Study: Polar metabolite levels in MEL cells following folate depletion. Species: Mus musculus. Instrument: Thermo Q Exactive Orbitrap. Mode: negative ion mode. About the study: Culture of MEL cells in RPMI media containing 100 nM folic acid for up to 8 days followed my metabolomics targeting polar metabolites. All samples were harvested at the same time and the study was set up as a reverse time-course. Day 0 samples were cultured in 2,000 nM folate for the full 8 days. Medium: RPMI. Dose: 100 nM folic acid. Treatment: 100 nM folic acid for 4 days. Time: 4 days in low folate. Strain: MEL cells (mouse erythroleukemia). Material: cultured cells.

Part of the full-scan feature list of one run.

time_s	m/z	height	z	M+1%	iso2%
352	156.944	8.0e4	-	-	-
352	125.900	4.2e4	-	-	-
352	127.077	3.9e4	-	-	-
352	398.059	3.3e4	-	-	-
354	221.013	1.1e5	-	-	-
354	185.112	3.1e4	-	-	-
355	125.047	3.1e5	-	-	-
355	89.047	7.8e4	-	-	-
355	110.036	6.1e4	-	-	-
355	313.090	3.6e4	-	-	-
355	270.976	2.3e4	-	-	-
356	91.029	2.1e5	-	-	-
356	89.034	2.7e4	-	-	-
358	217.084	9.8e4	-	-	-
358	88.997	8.1e4	-	-	-
358	142.015	7.2e4	-	-	-
358	130.094	6.4e4	-	-	-
358	334.079	4.5e4	-	-	-
358	460.332	2.4e4	-	-	-
358	213.078	2.2e4	-	-	-
358	172.143	2.1e4	-	-	-
359	142.999	3.7e5	-	-	-
359	226.109	2.2e4	-	-	-
361	210.983	1.7e5	-	-	-
361	130.093	1.4e5	-	-	-
361	130.084	1.2e5	-	-	-
361	161.065	8.4e4	-	-	-
361	352.090	6.9e4	-	-	-
361	129.016	6.1e4	-	-	-
361	130.051	5.5e4	-	-	-
361	166.051	3.9e4	-	-	-
361	129.068	2.9e4	-	-	-
361	90.031	2.9e4	-	-	-
362	156.031	9.0e4	-	-	-
362	217.036	6.6e4	-	-	-
362	396.350	5.3e4	-	-	-
362	322.115	3.3e4	-	-	-
362	127.040	3.2e4	-	-	-
364	130.083	1.3e5	-	-	-
364	304.105	5.2e4	-	-	-
364	225.150	2.5e4	-	-	-
365	76.970	1.8e5	-	-	-
365	129.014	1.0e5	-	-	-
367	89.003	7.0e4	-	-	-
367	159.030	5.2e4	-	-	-
367	125.901	5.2e4	-	-	-
367	130.137	3.7e4	-	-	-
367	140.072	2.9e4	-	-	-
368	135.971	3.9e5	-	-	-
368	172.026	1.7e5	-	-	-
368	156.002	8.5e4	-	-	-
368	121.032	6.5e4	-	-	-
368	209.990	6.4e4	-	-	-
368	99.045	3.1e4	-	-	-
369	213.002	1.4e5	-	-	-
369	267.074	7.1e4	-	-	-
369	134.047	5.5e4	-	-	-
369	139.052	2.6e4	-	-	-
371	166.997	7.4e4	-	-	-
371	199.062	4.0e4	-	-	-
371	123.007	3.3e4	-	-	-
372	232.047	1.0e5	-	-	-
372	114.936	8.7e4	-	-	-
372	154.015	8.6e4	-	-	-
372	89.047	7.7e4	-	-	-
372	156.999	6.8e4	-	-	-
372	155.023	6.6e4	-	-	-
372	274.982	4.7e4	-	-	-
372	270.946	4.3e4	-	-	-
372	332.985	4.1e4	-	-	-
372	164.978	4.0e4	-	-	-
372	491.595	3.6e4	-	-	-
372	196.011	3.4e4	-	-	-
374	517.212	8.4e4	-	-	-
374	113.996	4.6e4	-	-	-
374	117.929	3.8e4	-	-	-
374	210.034	3.8e4	-	-	-
374	89.034	2.8e4	-	-	-
375	228.000	4.0e5	-	-	-
375	129.025	1.7e5	-	-	-
375	367.016	1.2e5	-	-	-
375	133.032	6.8e4	-	-	-
375	389.054	5.5e4	-	-	-
375	271.027	5.1e4	-	-	-
375	298.038	4.5e4	-	-	-
375	189.041	3.6e4	-	-	-
377	194.992	4.6e5	-	-	-
377	226.013	1.9e5	-	-	-
377	256.992	1.7e5	-	-	-
377	349.032	1.4e5	-	-	-
377	113.992	1.2e5	-	-	-
377	151.002	9.2e4	-	-	-
377	216.015	8.6e4	-	-	-
377	114.025	7.9e4	-	-	-
377	325.019	6.8e4	-	-	-
377	275.058	6.7e4	-	-	-
377	154.999	6.5e4	-	-	-
377	128.971	6.0e4	-	-	-
377	389.018	5.4e4	-	-	-
377	227.003	5.3e4	-	-	-
377	388.023	5.3e4	-	-	-
377	469.011	5.2e4	-	-	-
377	352.214	4.7e4	-	-	-
377	384.031	4.3e4	-	-	-
377	346.043	3.2e4	-	-	-
377	288.987	3.0e4	-	-	-
378	263.041	2.8e5	-	-	-
378	390.050	2.2e5	-	-	-
378	281.052	2.0e5	-	-	-
378	129.015	1.5e5	-	-	-
378	189.047	1.2e5	-	-	-
378	381.080	8.4e4	-	-	-
378	149.047	7.7e4	-	-	-
378	124.988	7.3e4	-	-	-
378	112.004	6.6e4	-	-	-
378	457.176	6.2e4	-	-	-
378	128.980	6.0e4	-	-	-
378	134.047	5.7e4	-	-	-
378	288.930	5.6e4	-	-	-
378	270.977	5.0e4	-	-	-
378	129.069	4.6e4	-	-	-
378	190.950	3.7e4	-	-	-
378	147.067	3.2e4	-	-	-
379	214.120	2.7e5	-	-	-
379	392.037	2.7e5	1	29	-
379	369.009	2.5e5	1	19	-
379	199.013	1.9e5	-	-	-
379	118.015	1.6e5	-	-	-
379	152.981	1.5e5	-	-	-
379	127.004	1.2e5	-	-	-
379	379.017	1.1e5	-	-	-
379	191.011	1.1e5	-	-	-
379	162.041	8.7e4	-	-	-
379	212.018	7.5e4	-	-	-
379	377.055	7.5e4	-	-	-
379	192.040	6.7e4	-	-	-
379	287.058	6.1e4	-	-	-
379	308.052	5.5e4	-	-	-
379	300.018	4.6e4	-	-	-
379	348.980	3.3e4	-	-	-
379	201.078	3.2e4	-	-	-
379	303.037	3.2e4	-	-	-
381	135.030	4.3e5	-	-	-
381	250.057	1.4e5	-	-	-
381	392.049	1.2e5	-	-	-
381	280.068	1.0e5	-	-	-
381	487.022	7.7e4	-	-	-
381	152.036	7.2e4	-	-	-
381	384.983	5.9e4	-	-	-
381	363.039	5.5e4	-	-	-
381	209.990	5.2e4	-	-	-
381	213.187	4.6e4	-	-	-
381	325.042	4.1e4	-	-	-
381	400.034	4.1e4	-	-	-
381	245.007	3.9e4	-	-	-
381	198.022	3.2e4	-	-	-
382	165.041	4.2e5	-	-	-
382	73.030	1.4e5	-	-	-
382	281.016	1.3e5	-	-	-
382	290.946	1.0e5	-	-	-
382	146.018	9.1e4	-	-	-
382	192.999	8.5e4	-	-	-
382	481.066	8.4e4	-	-	-
382	263.016	8.3e4	-	-	-
382	125.900	8.1e4	-	-	-
382	485.205	6.8e4	-	-	-
382	503.196	6.5e4	-	-	-
382	153.055	6.4e4	-	-	-
382	386.036	6.2e4	-	-	-
382	363.022	6.0e4	-	-	-
382	219.015	5.4e4	-	-	-
382	176.029	4.3e4	-	-	-
382	463.055	4.2e4	-	-	-
382	314.031	3.2e4	-	-	-
384	390.038	4.8e5	-	-	-
384	307.049	4.5e5	-	-	-
384	135.971	4.0e5	-	-	-
384	409.044	3.9e5	1	14	-
384	193.024	2.6e5	-	-	-
384	221.013	2.4e5	-	-	-
384	255.013	2.2e5	-	-	-
384	129.024	1.5e5	-	-	-
384	355.053	1.4e5	-	-	-
384	387.019	1.2e5	-	-	-
384	306.052	1.1e5	-	-	-
384	308.987	8.9e4	-	-	-
384	261.043	8.1e4	-	-	-
384	306.065	6.5e4	-	-	-
384	232.925	6.0e4	-	-	-
384	195.995	4.7e4	-	-	-
384	191.108	4.5e4	-	-	-
384	154.948	4.4e4	-	-	-
384	118.023	4.4e4	-	-	-
384	385.004	3.6e4	-	-	-
385	401.059	4.0e5	-	-	-
385	366.041	2.2e5	1	32	-
385	131.024	2.1e5	-	-	-
385	373.023	1.7e5	-	-	-
385	365.057	9.1e4	-	-	-
385	408.048	9.1e4	-	-	-
385	228.010	7.4e4	-	-	-
385	129.026	6.9e4	-	-	-
385	384.099	6.6e4	-	-	-
385	287.006	6.0e4	-	-	-
385	129.068	6.0e4	-	-	-
385	229.001	6.0e4	-	-	-
385	399.043	5.5e4	-	-	-
385	354.962	5.4e4	-	-	-
385	372.027	5.2e4	-	-	-
385	293.035	5.1e4	-	-	-
385	272.944	4.9e4	-	-	-
385	216.020	4.4e4	-	-	-
385	210.034	4.3e4	-	-	-
385	366.020	4.0e4	-	-	-
385	194.979	3.9e4	-	-	-
385	105.936	3.1e4	-	-	-
385	489.182	2.9e4	-	-	-
387	115.021	1.8e5	-	-	-
387	181.012	1.6e5	-	-	-
387	385.027	1.6e5	-	-	-
387	129.015	1.6e5	-	-	-
387	229.997	1.3e5	-	-	-
387	116.983	1.1e5	-	-	-
387	100.041	8.0e4	-	-	-
387	211.009	7.5e4	-	-	-
387	156.054	7.3e4	-	-	-
387	144.007	5.6e4	-	-	-
387	103.023	5.3e4	-	-	-
387	287.022	4.4e4	-	-	-
387	230.999	3.7e4	-	-	-
387	171.030	3.1e4	-	-	-
387	274.982	3.1e4	-	-	-
388	191.039	3.2e5	-	-	-
388	148.034	3.0e5	-	-	-
388	321.047	2.7e5	1	19	-
388	382.064	1.7e5	-	-	-
388	191.012	9.8e4	-	-	-
388	127.999	9.1e4	-	-	-
388	251.018	6.8e4	-	-	-
388	150.040	6.7e4	-	-	-
388	272.039	6.2e4	-	-	-
388	149.034	6.1e4	-	-	-
388	208.047	5.5e4	-	-	-
388	122.025	5.3e4	-	-	-
388	156.005	4.7e4	-	-	-
388	212.990	4.3e4	-	-	-
388	254.221	2.6e4	-	-	-
390	217.017	1.7e5	-	-	-
390	251.042	6.4e4	-	-	-
390	164.057	6.4e4	-	-	-
390	405.030	6.1e4	-	-	-
390	295.995	4.3e4	-	-	-
390	371.976	4.1e4	-	-	-
390	123.057	4.0e4	-	-	-
390	275.041	3.9e4	-	-	-
391	288.054	2.1e5	-	-	-
391	429.153	6.5e4	-	-	-
391	353.037	5.9e4	-	-	-
391	402.062	5.8e4	-	-	-
391	128.972	5.5e4	-	-	-
391	412.111	5.2e4	-	-	-
391	136.992	4.8e4	-	-	-
391	145.018	3.6e4	-	-	-
391	190.933	3.5e4	-	-	-
391	250.040	3.2e4	-	-	-
391	114.992	3.1e4	-	-	-
391	129.008	2.6e4	-	-	-
392	135.971	4.7e5	-	-	-
392	114.936	6.7e4	-	-	-
392	280.105	6.5e4	-	-	-
392	134.048	5.2e4	-	-	-
392	343.029	4.8e4	-	-	-
392	113.000	3.8e4	-	-	-
392	140.966	3.5e4	-	-	-
392	249.150	3.5e4	-	-	-
392	234.043	2.9e4	-	-	-
392	327.058	2.9e4	-	-	-
394	211.023	6.6e4	-	-	-
394	451.012	6.0e4	-	-	-
394	124.041	5.4e4	-	-	-
394	129.068	4.4e4	-	-	-
394	174.017	4.4e4	-	-	-
394	137.025	4.2e4	-	-	-
394	91.746	2.5e4	-	-	-
395	114.981	8.1e4	-	-	-
395	179.015	4.7e4	-	-	-
395	179.056	3.6e4	-	-	-
397	220.083	1.0e5	-	-	-
397	394.101	5.4e4	-	-	-
397	279.234	3.9e4	-	-	-
397	103.040	3.2e4	-	-	-
397	185.119	3.0e4	-	-	-
397	102.028	2.7e4	-	-	-
398	414.127	2.9e4	-	-	-
398	169.087	2.9e4	-	-	-
398	227.017	2.5e4	-	-	-
400	114.936	6.1e4	-	-	-
400	422.112	3.7e4	-	-	-
400	164.029	3.0e4	-	-	-
401	207.052	1.2e5	-	-	-
401	100.012	9.0e4	-	-	-
401	118.005	5.2e4	-	-	-
401	459.328	4.3e4	-	-	-
401	140.036	3.1e4	-	-	-
401	386.036	2.8e4	-	-	-
403	282.120	5.2e4	-	-	-
403	396.117	3.4e4	-	-	-
403	242.221	2.6e4	-	-	-
403	274.982	2.6e4	-	-	-
403	297.244	2.6e4	-	-	-
403	99.020	2.5e4	-	-	-
403	188.940	2.3e4	-	-	-
403	257.987	2.2e4	-	-	-
404	168.013	3.3e4	-	-	-
404	135.045	3.3e4	-	-	-
404	158.971	2.9e4	-	-	-
404	371.976	2.8e4	-	-	-
404	158.127	2.7e4	-	-	-
404	250.987	2.4e4	-	-	-
406	125.901	7.6e4	-	-	-
406	283.079	7.2e4	-	-	-
406	170.083	3.7e4	-	-	-
406	274.021	3.4e4	-	-	-
406	254.149	2.5e4	-	-	-
406	103.023	2.4e4	-	-	-
406	153.031	2.2e4	-	-	-
406	101.008	2.1e4	-	-	-
407	285.095	7.3e4	-	-	-
407	132.868	6.7e4	-	-	-
407	191.012	6.3e4	-	-	-
407	125.036	4.0e4	-	-	-
407	85.005	3.3e4	-	-	-
407	138.056	2.1e4	-	-	-
408	352.214	4.6e4	-	-	-
408	137.967	2.6e4	-	-	-
410	236.106	2.8e4	-	-	-
410	80.012	2.3e4	-	-	-
411	159.015	3.6e5	-	-	-
411	255.000	5.0e4	-	-	-
411	221.067	2.4e4	-	-	-
413	150.042	2.5e5	-	-	-
413	117.005	2.2e5	-	-	-
413	119.002	4.6e4	-	-	-
413	269.213	3.5e4	-	-	-
413	199.008	3.0e4	-	-	-
413	127.052	2.7e4	-	-	-
414	243.063	1.1e5	-	-	-
414	316.988	2.7e4	-	-	-
414	159.067	2.4e4	-	-	-
414	127.015	2.1e4	-	-	-
416	132.982	3.7e5	-	-	-
416	221.025	3.8e4	-	-	-
416	156.067	3.6e4	-	-	-
416	145.051	2.6e4	-	-	-
416	313.165	2.2e4	-	-	-
417	99.007	3.9e5	-	-	-
417	156.991	1.1e5	-	-	-
417	221.082	2.8e4	-	-	-
417	257.024	2.4e4	-	-	-
419	182.989	5.8e4	-	-	-
419	191.030	4.1e4	-	-	-
419	417.573	3.0e4	-	-	-
419	199.023	2.2e4	-	-	-
420	217.004	3.6e5	1	7	-
420	203.024	1.5e5	-	-	-
420	234.984	8.4e4	-	-	-
420	161.013	6.4e4	-	-	-
420	236.993	3.6e4	-	-	-
420	246.982	2.4e4	-	-	-
420	411.128	2.2e4	-	-	-
423	174.993	3.7e5	-	-	-
423	132.982	3.6e5	-	-	-
423	217.084	1.2e5	-	-	-
423	240.970	8.2e4	-	-	-
423	120.039	6.6e4	-	-	-
423	160.016	4.5e4	-	-	-
423	134.865	4.5e4	-	-	-
423	244.966	2.7e4	-	-	-
425	125.900	8.7e4	-	-	-
425	142.021	5.4e4	-	-	-
425	234.976	4.7e4	-	-	-
425	204.971	3.8e4	-	-	-
425	149.945	3.1e4	-	-	-
425	168.016	2.8e4	-	-	-
425	143.992	2.6e4	-	-	-
425	337.004	2.2e4	-	-	-
427	100.004	4.1e5	-	-	-
427	292.032	3.9e5	-	-	-
427	279.063	3.2e5	-	-	-
427	72.993	2.7e5	-	-	-
427	319.079	1.5e5	-	-	-
427	210.039	7.5e4	-	-	-
427	324.035	6.3e4	-	-	-
427	242.967	4.4e4	-	-	-
427	280.044	3.6e4	-	-	-
427	104.036	3.6e4	-	-	-
429	347.038	4.2e5	-	-	-
429	338.074	3.9e5	-	-	-
429	123.902	2.8e5	-	-	-
429	150.018	2.7e5	-	-	-
